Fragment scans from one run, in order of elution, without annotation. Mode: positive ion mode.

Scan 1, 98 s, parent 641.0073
# strong
219.0608, 233.0661, 351.1277, 382.1387, 395.9969, 477.7291, 553.6469, 560.9929, 566.7007, 580.0212, 593.1611, 602.0109, 609.1991, 637.3063, 639.2040, 641.0074

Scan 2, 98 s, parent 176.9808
# strong
84.9555, 91.0536, 106.9925, 116.9696, 119.0489, 133.0859, 135.0027, 148.9756, 149.0144, 153.9576

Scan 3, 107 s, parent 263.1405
# strong
261.1296
# weak
101.0628

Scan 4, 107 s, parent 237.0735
# strong
89.0595, 91.0799, 101.0596, 133.0855, 136.9545, 142.9493, 151.1006, 155.9617, 161.0712, 177.1117, 190.0956, 191.9199, 192.0910, 196.1289, 213.9211, 214.9263, 228.0163, 231.9386, 233.9293, 237.0713

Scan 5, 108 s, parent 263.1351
# strong
261.1312, 263.1375
# weak
149.0418, 193.0680, 198.8826, 202.9939, 206.0927, 212.9444, 224.0380

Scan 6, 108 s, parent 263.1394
# strong
261.1309, 263.1357
# weak
187.1342

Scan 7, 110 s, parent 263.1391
# strong
261.1308, 263.1357
# weak
149.1419, 183.8089, 190.9633, 219.0650, 261.1732

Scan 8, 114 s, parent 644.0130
# strong
134.0609, 563.0025, 574.9993, 602.0192, 644.0148
# weak
187.9725, 259.0899, 267.1098, 296.9384, 321.0933, 328.0444, 381.1106, 383.1354, 390.1637, 410.1483, 432.0362, 455.9931, 459.9297, 460.8466, 497.5378, 530.1343, 543.0411, 554.1686, 566.3170, 597.8994, 607.5103, 641.0082

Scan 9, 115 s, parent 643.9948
# strong
90.0688, 175.0604, 227.1003, 271.1259, 286.9398, 305.1082, 315.0580, 315.8085, 324.1286, 333.9394, 348.9466, 350.1289, 383.3189, 398.9334, 399.2011, 423.7556, 446.8954, 500.0911, 508.9508, 517.9976, 542.1168, 582.0105, 598.7387, 599.9884, 601.9929, 602.0364, 618.9725, 640.9922

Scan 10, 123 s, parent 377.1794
# strong
377.1783
# weak
97.0765, 116.0693, 171.1207, 172.9446, 176.0738, 179.0366, 195.1025, 198.0444, 201.0946, 228.0625, 229.1241, 232.9801, 254.0837, 289.1463, 290.0708, 296.9749, 298.0034, 302.0675, 315.0831, 343.0847, 360.1552, 360.1985, 365.2248, 372.0325, 375.2475

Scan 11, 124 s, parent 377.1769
# strong
377.1785
# weak
115.0525, 134.0585, 135.0920, 149.0170, 174.0555, 177.0960, 201.1035, 208.0662, 211.8395, 260.0697, 260.1282, 271.3285, 271.9377, 287.1718, 290.0883, 296.2206, 331.2268, 332.2119, 334.0577, 339.9749, 340.0995, 347.0036, 357.1697, 363.9218, 364.9660, 375.1485, 375.2382

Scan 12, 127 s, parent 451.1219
# strong
131.9756, 451.1192
# weak
143.0700, 161.0657, 185.0412, 189.1185, 195.0745, 202.0454, 232.1215, 237.0903, 239.1381, 255.1122, 278.1038, 286.0831, 293.0387, 318.1578, 322.1452, 341.1265, 342.0645, 369.8089, 389.8633, 395.0930, 409.4024, 412.8481, 424.6581, 430.1623, 449.1107, 449.1429

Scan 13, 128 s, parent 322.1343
# strong
320.1421
# weak
84.0437, 97.0652, 111.0415, 146.0593, 162.0803, 163.0299, 173.9177, 174.0951, 182.9764, 219.1384, 241.0608, 246.0494, 262.1341, 276.1115, 290.0947, 319.1347

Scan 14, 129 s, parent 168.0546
# strong
84.9595, 147.0394, 168.0551
# weak
79.0513, 123.0956, 124.0882, 126.0471, 126.9765, 133.0366, 134.9725, 136.0456, 139.0484, 144.0023, 144.9814, 144.9971, 148.0604, 149.0702, 151.1145, 163.0008, 163.0310

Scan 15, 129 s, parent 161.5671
# strong
96.0457, 113.0311, 126.0436, 128.0379, 135.0448, 136.9940, 137.0181, 139.0507, 142.9953, 144.0264, 145.0204, 148.0534

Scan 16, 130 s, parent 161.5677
# strong
115.0314, 122.0426, 125.0382, 126.0428, 135.0487, 136.0649, 139.9813, 146.0146, 148.0583, 150.0533

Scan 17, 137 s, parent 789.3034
# strong
141.0529, 177.0781, 201.0789, 213.1103, 291.1444, 401.1852
# weak
83.0483, 101.0240, 111.0423, 123.0434, 129.0577, 140.0474, 147.0696, 155.0089, 157.0501, 159.0683, 179.0849, 195.0288, 195.1048, 269.1045, 270.1089, 273.1325, 287.0789, 292.1498, 333.1157, 503.1410, 577.2283, 613.2490

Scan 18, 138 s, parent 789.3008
# strong
95.0518, 97.0283, 99.0348, 109.0723, 111.0422, 123.0419, 141.0533, 142.0602, 157.0540, 157.0890, 159.0687, 171.1007, 183.0633, 201.0697, 202.0819, 231.1171, 233.0931, 273.1375, 291.1446, 292.1519, 323.1001, 358.1264, 499.1686
# weak
139.0414, 167.0310, 201.1136, 439.2480, 752.8061

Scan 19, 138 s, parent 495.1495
# strong
142.9441, 495.1506
# weak
141.0637, 141.1030, 155.0688, 159.0646, 164.0491, 187.0716, 211.0404, 242.0912, 251.0281, 286.7507, 292.0972, 293.1088, 309.1354, 338.1213, 356.9350, 375.1917, 377.1949, 390.2076, 405.2504, 417.1841, 423.1654, 438.5295, 439.5245, 480.7003, 481.1719, 493.3930

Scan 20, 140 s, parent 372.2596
# strong
89.0569, 125.0666, 132.0571, 177.1171, 267.9983, 283.1750, 327.2036, 328.2077, 339.0077, 372.2620
# weak
100.0735, 133.0945, 167.1108, 174.9878, 183.0996, 188.0691, 196.0851, 214.1416, 216.0902, 218.9501, 247.9301, 248.1251, 258.9877, 301.0674, 309.9424, 316.1261, 337.1589, 370.2031

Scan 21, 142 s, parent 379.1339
# strong
319.1364, 377.1417, 379.1288
# weak
147.0323, 193.0609, 211.1055, 233.0704, 277.0968, 291.1130, 318.0747, 377.2256

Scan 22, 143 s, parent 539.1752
# strong
419.2318, 539.1739
# weak
117.0395, 126.0575, 175.0019, 207.0417, 243.1154, 259.1212, 262.9428, 287.1388, 290.1828, 364.9453, 367.0343, 386.8086, 398.1478, 413.0674, 421.1587, 439.2456, 445.2894, 448.4258, 454.1673, 500.5172, 501.3482, 503.1938, 520.2156, 520.6697, 537.1597, 537.2267

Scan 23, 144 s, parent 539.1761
# strong
539.1750
# weak
95.0860, 139.0365, 159.0710, 168.0796, 212.0642, 214.2459, 221.1356, 231.1183, 245.0984, 265.0928, 290.1240, 309.1428, 338.9904, 419.2270, 420.2743, 430.1440, 439.2269, 449.2593, 455.5443, 473.9795, 491.3833, 496.0688, 501.0960, 522.2526, 537.1334, 537.1987, 537.2399

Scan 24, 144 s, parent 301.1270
# strong
133.0852, 299.1475, 301.1233
# weak
114.0903, 120.0016, 148.1086, 155.1192, 171.1230, 190.0857, 211.0898, 224.8783, 229.0733, 231.1750, 237.0006, 237.1152, 240.0749, 245.1238, 247.1021, 253.0879, 257.1539, 271.1238, 279.0353, 283.1059, 283.1750, 284.1700

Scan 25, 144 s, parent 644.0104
# strong
251.1450, 276.1672, 315.1589, 577.3184, 644.0108
# weak
136.0473, 194.0185, 200.9882, 210.0222, 245.0601, 253.0617, 287.0472, 305.1776, 328.1051, 361.0392, 373.9659, 393.2126, 445.4731, 467.0697, 479.2547, 513.4794, 566.3549, 582.1722, 602.0288, 625.3227, 641.2171, 641.2785, 641.5040

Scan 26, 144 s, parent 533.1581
# strong
437.2345, 438.2339, 533.1561
# weak
98.1001, 135.0050, 159.0746, 165.0993, 189.0460, 189.0807, 207.0520, 233.0769, 239.0358, 241.9967, 266.9793, 267.1337, 267.9428, 301.0692, 312.9823, 339.0329, 350.0840, 377.0130, 381.6608, 439.2368, 443.0786, 453.2041, 470.8370, 507.1343, 531.2078

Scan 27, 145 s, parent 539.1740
# strong
419.2289, 539.1736
# weak
90.0669, 110.1031, 140.0645, 142.9512, 145.0618, 169.9641, 221.0750, 222.0258, 223.0294, 239.0846, 240.0856, 283.1094, 297.0942, 301.1138, 315.0470, 327.1289, 338.9962, 339.0493, 364.9337, 420.2289, 437.2374, 439.2462, 452.9331, 521.1821, 537.1521, 537.2441

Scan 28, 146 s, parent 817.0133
# strong
419.0038, 420.0096, 421.0011, 422.0072, 422.9983
# weak
221.0230, 238.9846, 240.9870, 416.9957, 418.4924

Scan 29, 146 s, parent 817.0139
# strong
419.0038, 420.9996, 422.0013, 422.9992
# weak
145.1005, 221.0168, 223.0225, 238.9871, 240.9816, 241.0337, 252.1007, 292.9283, 406.0475, 416.9955, 417.1783, 417.6727, 417.9939, 418.1801, 420.0063, 425.0016, 439.0181, 441.1738, 453.3103, 482.1614, 549.2372, 577.1078, 608.0198

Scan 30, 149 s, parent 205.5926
# strong
119.0007, 126.0435, 139.0532, 145.0226, 148.0571, 161.0652, 163.0278, 181.0379, 182.0704, 183.0784, 189.0429
# weak
89.0572, 93.0668, 116.9830, 117.0428, 130.0475, 137.0133, 144.9484, 147.0506, 147.1900, 147.9320, 157.0447, 162.0631, 164.0279, 169.1222, 171.9817, 172.9856, 184.0770

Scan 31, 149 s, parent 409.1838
# strong
349.1826, 407.1887, 409.1836

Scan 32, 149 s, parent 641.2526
# strong
89.0597, 133.0854, 156.0107, 271.0321, 371.2278, 372.2316
# weak
177.1109, 283.1730

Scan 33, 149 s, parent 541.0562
# strong
156.0119, 271.0320, 272.0327
# weak
108.0449

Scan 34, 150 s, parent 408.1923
# strong
349.1835, 408.1929
# weak
350.1862

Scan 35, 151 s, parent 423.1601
# strong
363.1651, 421.1708, 423.1593
# weak
163.0279, 196.0979, 220.0987, 315.7289, 319.1389, 364.1645, 421.2242

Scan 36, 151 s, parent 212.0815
# strong
139.0538, 148.0569, 161.0612, 163.0298, 182.9982, 183.0806, 194.1213, 212.0812
# weak
91.0500, 125.9883, 126.0477, 145.0176, 155.0409, 165.0902, 165.1677, 168.0548, 190.0641, 195.0993, 196.0889, 197.8240

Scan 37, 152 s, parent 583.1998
# strong
463.2490, 583.1982
# weak
127.0350, 144.0615, 145.0973, 180.1095, 209.0454, 209.1246, 223.1142, 242.0849, 243.1138, 252.1125, 279.1134, 292.0658, 310.7785, 324.1475, 331.1142, 338.0591, 442.0403, 443.7548, 482.2671, 483.2763, 525.1576, 534.7197, 545.4720, 554.6455, 581.1672, 581.2380

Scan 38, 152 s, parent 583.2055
# strong
483.2718, 583.2023
# weak
93.0654, 142.0867, 142.9365, 188.0825, 201.0767, 225.1203, 228.1313, 270.1495, 283.1101, 288.1509, 289.0841, 294.1564, 325.0662, 327.1306, 371.9654, 401.2085, 415.1518, 445.9743, 463.2487, 478.1324, 481.2672, 539.1602, 567.2698, 571.7354, 576.1188, 581.2059

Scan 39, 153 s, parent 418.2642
# strong
103.0403, 121.1073, 131.0692, 133.0884, 191.0893, 199.1079, 213.0886, 214.0846, 216.0993, 217.0900, 260.0521, 271.0898, 273.1043, 273.1802, 283.0334, 295.1022, 295.1846, 296.0995, 297.1393, 327.1946, 333.2616, 363.1711, 399.1819, 400.1156, 401.2410, 416.1557, 416.2108, 418.2603

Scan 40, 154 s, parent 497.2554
# strong
107.0306, 181.0440, 191.0661, 204.1332, 242.0200, 259.0988, 261.0712, 301.8991, 302.1241, 334.1275, 336.1259, 405.2183, 411.0388, 434.3154, 435.2252, 437.2223, 468.0076, 478.1496, 495.2389, 497.2560
# weak
218.1163, 256.0865, 268.1718, 308.0594, 315.1420, 337.1497, 347.1212, 436.9513

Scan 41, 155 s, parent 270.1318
# strong
156.0130, 181.0496, 235.1712, 253.1855, 270.1287
# weak
84.0799, 86.0973, 92.0513, 121.0308, 138.0629, 157.0138, 175.0849, 213.0415, 219.1067, 225.0982, 244.0917, 247.0830, 251.0696, 252.1353, 253.1381

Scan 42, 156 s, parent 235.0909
# strong
89.0597, 147.0394, 160.0477, 205.0139, 213.0765, 235.0900
# weak
125.0182, 129.9726, 134.9654, 138.0300, 139.0438, 146.0444, 159.0482, 159.8761, 160.1227, 160.9934, 162.0913, 174.0761, 177.0917, 179.0011, 180.0016, 183.0803, 189.2106, 191.0606, 192.0040, 207.0137, 210.0170, 231.0474

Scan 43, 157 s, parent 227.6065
# strong
152.0298, 161.0655, 163.0283, 175.0821, 183.0772, 189.0412, 205.0903, 207.0544
# weak
90.0650, 97.9909, 114.9681, 117.0373, 121.1075, 127.0326, 128.9474, 139.0508, 145.0195, 154.9133, 163.9435, 174.0717, 181.0315, 181.0698, 181.1317, 184.0755, 186.9586, 208.0635, 211.0493, 225.0612

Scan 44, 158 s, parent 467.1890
# strong
225.1160, 407.1897, 465.1959, 467.1903
# weak
123.0463, 125.0213, 177.0379, 180.0976, 207.0566, 221.0669, 223.1031, 224.9788, 237.1011, 251.0806, 258.1134, 265.0881, 280.1433, 302.0920, 303.1204, 336.0053, 349.1818, 409.1679, 425.0490, 425.1336, 441.0806, 450.1389, 451.3054, 465.2859

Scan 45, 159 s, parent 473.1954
# strong
473.1917
# weak
89.0623, 122.0578, 172.0994, 176.0710, 187.1097, 215.0935, 218.0895, 224.1169, 226.1135, 257.1028, 263.1134, 266.1275, 267.1451, 269.1191, 285.0506, 297.1450, 305.1320, 342.1163, 343.1145, 375.1989, 386.0269, 389.0717, 390.1368, 412.8881, 429.2152, 434.0303, 455.1761

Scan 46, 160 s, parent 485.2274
# strong
121.0915, 180.0964, 181.1059, 219.1074, 244.1357, 246.1673, 260.1349, 266.1419, 271.8120, 290.1780, 294.1421, 295.1539, 298.1476, 305.0529, 314.1440, 339.0995, 350.1928, 363.2070, 423.2239, 424.2086, 425.2441, 467.2206, 468.2228, 470.1706, 482.2709, 483.1942, 483.2673, 485.2300

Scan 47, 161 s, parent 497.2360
# strong
495.2420, 497.2350
# weak
225.0656, 293.0971, 346.0582, 380.8948

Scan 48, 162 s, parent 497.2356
# strong
495.2387, 497.2343
# weak
129.0979, 160.0520, 213.0757, 267.0201, 271.0933, 376.1943, 386.1004, 449.6576, 449.8998, 490.7838, 493.3461, 495.6878

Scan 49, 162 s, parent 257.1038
# strong
147.0383, 160.0476, 179.0017, 180.0043, 182.0591, 204.0725, 205.0168, 226.0861, 235.0896, 249.0429, 257.1034
# weak
89.0570, 115.0939, 121.0990, 134.0268, 146.0402, 148.0384, 149.0352, 169.0008, 171.9835, 175.1453, 180.9911, 183.0575, 202.9965, 205.0689, 223.0234, 231.0307, 239.1275

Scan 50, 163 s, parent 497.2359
# strong
437.2362, 495.2414, 497.2365

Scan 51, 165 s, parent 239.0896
# strong
103.0388, 239.0898
# weak
166.9468, 171.0116, 177.1126, 179.0702, 181.9578, 214.1297, 214.9814

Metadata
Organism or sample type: Homo sapiens
Instrument: maXis
Study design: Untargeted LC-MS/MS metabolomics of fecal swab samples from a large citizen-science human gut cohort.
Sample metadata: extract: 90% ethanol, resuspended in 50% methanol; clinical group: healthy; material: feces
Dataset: AmericanGut3K dataset
MassIVE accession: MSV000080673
